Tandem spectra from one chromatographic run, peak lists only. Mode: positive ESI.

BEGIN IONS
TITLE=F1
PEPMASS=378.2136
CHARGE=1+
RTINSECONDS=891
97.044 29
99.060 66
113.060 23
115.048 45
123.113 31
157.129 43
248.140 23
318.229 28
360.346 100
361.189 80
END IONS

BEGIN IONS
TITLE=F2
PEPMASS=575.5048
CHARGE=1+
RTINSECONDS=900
163.114 2
175.159 2
239.207 7
245.291 2
263.222 12
319.271 13
501.485 3
519.516 2
557.475 4
575.509 100
END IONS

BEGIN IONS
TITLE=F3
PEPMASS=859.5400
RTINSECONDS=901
283.007 13
284.014 4
313.264 5
469.346 4
577.566 5
597.612 4
598.675 7
599.571 100
774.564 6
841.580 7
END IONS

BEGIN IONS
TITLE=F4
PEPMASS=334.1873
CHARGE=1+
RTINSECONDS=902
97.023 17
99.043 17
113.092 19
115.131 15
169.074 20
215.172 36
274.257 16
299.171 22
316.278 53
317.250 100
END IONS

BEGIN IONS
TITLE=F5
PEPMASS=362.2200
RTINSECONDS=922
97.049 14
99.110 20
113.061 10
123.145 10
132.072 10
157.084 13
302.287 11
327.211 16
344.268 35
345.157 100
END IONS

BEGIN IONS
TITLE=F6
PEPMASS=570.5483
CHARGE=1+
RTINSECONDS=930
123.113 6
149.148 5
225.224 47
271.254 8
272.331 100
311.344 8
328.364 15
371.276 6
552.704 13
553.506 49
END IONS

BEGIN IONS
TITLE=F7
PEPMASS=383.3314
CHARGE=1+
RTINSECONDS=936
123.111 12
157.153 8
163.212 10
239.097 8
247.258 9
253.160 19
295.242 17
323.186 22
347.338 8
365.278 100
END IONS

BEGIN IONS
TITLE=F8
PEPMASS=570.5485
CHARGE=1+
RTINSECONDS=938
135.081 8
149.124 5
225.180 42
254.281 19
271.314 8
272.297 100
328.321 16
496.517 14
552.339 6
553.401 34
END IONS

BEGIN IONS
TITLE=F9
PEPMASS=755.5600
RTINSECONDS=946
184.074 93
185.078 12
225.222 3
272.297 4
299.259 3
346.335 3
359.330 3
570.549 100
END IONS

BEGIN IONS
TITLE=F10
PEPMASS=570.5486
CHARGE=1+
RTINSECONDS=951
135.073 9
149.112 5
225.198 46
254.281 18
271.317 7
272.295 100
328.337 16
496.556 14
514.269 28
553.505 11
END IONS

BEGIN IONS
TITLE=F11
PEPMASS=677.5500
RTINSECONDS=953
184.074 100
185.078 27
186.078 11
END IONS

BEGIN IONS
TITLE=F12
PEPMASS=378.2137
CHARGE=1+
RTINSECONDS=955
97.017 44
99.048 50
113.100 44
115.118 36
123.027 38
157.021 45
248.191 34
349.355 38
360.294 100
361.284 92
END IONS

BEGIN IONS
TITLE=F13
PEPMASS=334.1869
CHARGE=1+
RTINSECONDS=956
97.070 24
99.035 17
113.077 17
115.129 25
169.168 26
171.108 31
215.160 46
299.180 17
316.284 58
317.164 100
END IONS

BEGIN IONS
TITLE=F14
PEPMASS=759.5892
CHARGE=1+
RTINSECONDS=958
123.042 8
149.045 9
184.074 100
185.079 10
221.086 8
281.052 9
299.063 8
341.020 9
639.441 8
640.444 11
END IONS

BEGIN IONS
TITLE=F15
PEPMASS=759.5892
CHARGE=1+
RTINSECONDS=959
281.021 17
503.305 15
504.268 27
629.425 20
699.535 33
700.536 49
701.575 19
741.735 36
742.745 16
759.600 100
END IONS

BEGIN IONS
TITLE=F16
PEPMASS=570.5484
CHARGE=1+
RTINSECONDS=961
123.090 5
135.109 9
137.170 5
163.152 4
225.219 50
254.305 20
272.328 100
328.395 17
496.672 14
514.459 6
END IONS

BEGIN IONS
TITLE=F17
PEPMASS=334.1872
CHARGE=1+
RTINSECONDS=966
99.018 23
101.104 19
113.141 20
149.084 20
169.076 30
171.165 27
215.070 33
299.272 23
316.246 51
317.196 100
END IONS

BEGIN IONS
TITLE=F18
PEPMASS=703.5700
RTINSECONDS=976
184.014 100
185.028 23
186.054 5
684.632 12
685.613 7
END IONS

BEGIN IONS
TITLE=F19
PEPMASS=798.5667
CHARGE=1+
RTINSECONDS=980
184.087 100
444.173 3
503.297 7
613.587 18
680.486 4
738.610 7
739.647 9
740.601 9
780.774 3
781.614 5
END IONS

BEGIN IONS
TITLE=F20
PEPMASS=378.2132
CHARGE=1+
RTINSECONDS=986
97.083 46
99.082 63
115.156 44
141.117 31
157.104 37
248.204 30
343.207 30
360.245 100
361.283 83
369.412 48
END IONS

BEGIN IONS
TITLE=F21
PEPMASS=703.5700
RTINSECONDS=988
184.029 100
185.011 27
186.017 8
684.689 7
685.588 12
END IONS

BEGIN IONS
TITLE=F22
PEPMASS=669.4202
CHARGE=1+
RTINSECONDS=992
283.281 100
311.262 96
312.387 33
481.310 28
531.469 28
539.331 37
609.400 34
611.536 87
651.575 61
652.522 27
END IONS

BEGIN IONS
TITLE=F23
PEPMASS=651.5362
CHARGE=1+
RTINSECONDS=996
159.014 6
169.053 6
171.106 7
183.076 7
211.183 7
267.204 7
293.200 7
341.305 71
367.268 14
651.541 100
END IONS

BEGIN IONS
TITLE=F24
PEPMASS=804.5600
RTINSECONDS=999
184.005 100
620.481 4
743.535 3
744.505 25
745.540 12
786.675 2
787.586 5
804.552 6
END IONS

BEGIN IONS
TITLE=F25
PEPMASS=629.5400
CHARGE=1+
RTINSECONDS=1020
203.215 4
204.217 2
269.297 6
270.288 6
341.421 85
342.328 100
343.285 15
344.264 2
396.358 2
END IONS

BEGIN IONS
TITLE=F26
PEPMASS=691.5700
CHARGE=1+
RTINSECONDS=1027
125.000 3
184.074 100
185.078 27
186.078 11
END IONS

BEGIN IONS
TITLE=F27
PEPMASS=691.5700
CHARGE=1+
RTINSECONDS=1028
184.025 100
185.032 29
186.043 10
592.599 3
593.626 4
672.570 6
673.593 10
END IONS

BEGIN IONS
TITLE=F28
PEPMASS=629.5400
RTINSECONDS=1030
203.168 3
269.230 6
270.246 6
271.237 2
341.353 77
342.319 100
343.306 26
344.265 2
611.557 3
612.513 3
END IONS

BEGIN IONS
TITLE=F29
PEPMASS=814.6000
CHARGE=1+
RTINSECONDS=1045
184.074 100
185.079 5
341.305 12
342.309 14
343.311 6
458.238 5
478.331 6
629.545 19
631.468 5
814.592 14
END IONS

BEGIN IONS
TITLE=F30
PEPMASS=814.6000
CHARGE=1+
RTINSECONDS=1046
627.672 12
628.713 24
629.647 100
755.597 2
756.749 4
END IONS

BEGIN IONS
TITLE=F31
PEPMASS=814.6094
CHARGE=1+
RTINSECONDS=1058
502.376 18
627.645 10
628.720 18
629.630 100
672.744 6
673.675 39
674.789 8
754.651 6
755.781 9
756.674 70
END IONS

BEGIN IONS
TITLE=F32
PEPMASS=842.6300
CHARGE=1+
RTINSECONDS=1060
464.484 16
502.450 11
600.414 15
782.733 15
783.740 25
784.739 28
804.688 100
805.722 32
824.708 21
825.722 14
END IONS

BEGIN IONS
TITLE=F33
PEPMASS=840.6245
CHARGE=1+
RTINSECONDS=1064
655.714 48
657.592 12
780.775 19
781.571 100
782.653 57
804.616 6
805.673 15
808.690 10
822.755 29
823.628 15
END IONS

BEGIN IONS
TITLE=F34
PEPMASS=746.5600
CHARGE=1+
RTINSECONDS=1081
184.023 100
185.058 24
186.130 8
621.641 4
622.569 12
729.593 4
END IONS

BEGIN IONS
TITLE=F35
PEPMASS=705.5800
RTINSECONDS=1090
184.059 100
185.059 26
186.050 9
686.648 7
687.640 11
END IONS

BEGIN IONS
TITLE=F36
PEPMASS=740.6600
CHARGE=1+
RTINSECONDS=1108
184.082 100
185.035 21
186.070 4
599.553 3
710.813 10
721.690 9
722.724 9
END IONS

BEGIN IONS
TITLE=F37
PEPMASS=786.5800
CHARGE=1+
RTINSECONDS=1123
120.967 2
125.000 4
164.009 3
184.074 100
185.078 37
186.078 33
187.082 6
623.506 3
645.488 9
END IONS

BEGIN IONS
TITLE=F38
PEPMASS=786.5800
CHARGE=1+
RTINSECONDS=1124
184.067 100
185.067 42
186.059 34
187.051 6
645.553 29
743.546 40
END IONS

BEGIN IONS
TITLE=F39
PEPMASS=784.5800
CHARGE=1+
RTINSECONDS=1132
184.067 100
185.035 20
186.134 3
723.689 3
724.612 16
725.628 4
END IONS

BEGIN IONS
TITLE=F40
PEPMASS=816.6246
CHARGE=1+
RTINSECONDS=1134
184.163 7
502.468 3
530.321 2
631.671 15
675.698 13
758.661 100
END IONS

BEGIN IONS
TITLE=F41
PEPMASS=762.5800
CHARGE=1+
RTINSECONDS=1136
125.000 4
184.074 100
185.078 43
186.078 45
187.082 10
END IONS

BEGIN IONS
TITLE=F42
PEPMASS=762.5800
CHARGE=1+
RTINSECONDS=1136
184.039 100
185.031 53
186.024 50
187.059 8
END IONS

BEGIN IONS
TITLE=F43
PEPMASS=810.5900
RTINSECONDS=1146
184.055 100
185.033 18
186.033 3
626.532 3
749.561 4
750.534 24
751.528 4
END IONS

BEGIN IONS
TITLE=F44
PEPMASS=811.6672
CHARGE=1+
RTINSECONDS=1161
184.031 100
185.002 17
186.101 6
753.713 11
END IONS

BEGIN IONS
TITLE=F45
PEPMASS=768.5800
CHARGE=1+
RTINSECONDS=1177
184.052 100
184.996 18
186.047 3
526.342 4
527.325 8
709.534 2
END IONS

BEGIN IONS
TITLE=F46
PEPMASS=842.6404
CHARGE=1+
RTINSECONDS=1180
184.053 29
550.415 4
657.650 8
659.578 4
767.773 3
782.600 11
783.566 100
784.638 82
810.701 4
842.633 21
END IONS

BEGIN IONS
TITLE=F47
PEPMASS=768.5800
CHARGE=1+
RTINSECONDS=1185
184.068 100
185.064 19
186.129 5
526.317 4
527.323 7
528.428 4
587.676 4
709.553 6
END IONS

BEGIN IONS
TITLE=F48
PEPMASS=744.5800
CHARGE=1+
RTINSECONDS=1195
184.078 100
185.044 20
186.051 3
502.397 3
503.374 7
END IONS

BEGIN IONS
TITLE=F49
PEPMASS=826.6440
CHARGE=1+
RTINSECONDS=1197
184.037 20
462.382 8
464.473 9
641.724 9
764.867 7
767.629 100
768.705 65
794.578 8
796.830 17
808.798 16
END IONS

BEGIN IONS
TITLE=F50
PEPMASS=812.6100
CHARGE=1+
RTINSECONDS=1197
184.060 100
185.016 17
185.995 2
752.535 18
753.503 8
769.455 3
END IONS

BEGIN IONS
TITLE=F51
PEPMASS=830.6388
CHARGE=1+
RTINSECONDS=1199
125.000 4
146.983 23
151.807 3
184.074 93
185.077 7
387.067 3
646.556 13
647.435 15
647.564 100
771.559 19
END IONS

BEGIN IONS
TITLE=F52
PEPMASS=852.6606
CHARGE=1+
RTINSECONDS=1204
490.483 16
669.683 11
735.056 10
735.828 7
792.690 24
793.603 65
794.750 100
816.746 13
833.888 12
834.867 11
END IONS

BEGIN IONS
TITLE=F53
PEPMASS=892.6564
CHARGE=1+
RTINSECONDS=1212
490.481 2
760.689 7
761.689 27
832.807 2
833.743 11
834.729 100
874.810 5
END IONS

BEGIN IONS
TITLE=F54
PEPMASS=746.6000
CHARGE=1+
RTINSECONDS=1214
184.072 97
185.104 21
186.050 7
386.300 7
481.258 3
605.597 16
623.611 8
703.570 100
END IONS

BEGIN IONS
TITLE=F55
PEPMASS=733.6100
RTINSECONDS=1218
125.000 2
184.074 100
185.078 25
186.078 11
END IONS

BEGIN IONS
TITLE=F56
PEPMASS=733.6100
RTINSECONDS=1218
184.099 100
185.086 35
186.110 11
715.693 18
END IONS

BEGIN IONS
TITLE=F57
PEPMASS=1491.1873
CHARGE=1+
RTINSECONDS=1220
731.700 49
745.723 3
760.678 70
774.712 8
943.738 100
944.516 2
END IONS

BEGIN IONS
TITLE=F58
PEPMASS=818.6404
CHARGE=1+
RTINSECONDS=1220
184.069 18
676.119 2
677.925 2
690.002 4
690.636 3
758.562 2
759.655 26
760.714 100
800.745 3
801.688 3
END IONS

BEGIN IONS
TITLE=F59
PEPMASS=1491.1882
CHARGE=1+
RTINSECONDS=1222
731.684 29
732.653 42
733.637 18
760.673 34
761.635 69
762.643 26
775.683 8
943.684 46
944.703 100
945.663 60
END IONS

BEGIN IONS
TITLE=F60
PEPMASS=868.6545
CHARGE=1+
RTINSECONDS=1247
502.369 46
504.525 4
506.431 24
584.464 17
603.650 6
683.743 7
808.621 65
809.621 39
810.686 100
850.745 4
END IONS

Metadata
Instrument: LTQ Velos ETD
Run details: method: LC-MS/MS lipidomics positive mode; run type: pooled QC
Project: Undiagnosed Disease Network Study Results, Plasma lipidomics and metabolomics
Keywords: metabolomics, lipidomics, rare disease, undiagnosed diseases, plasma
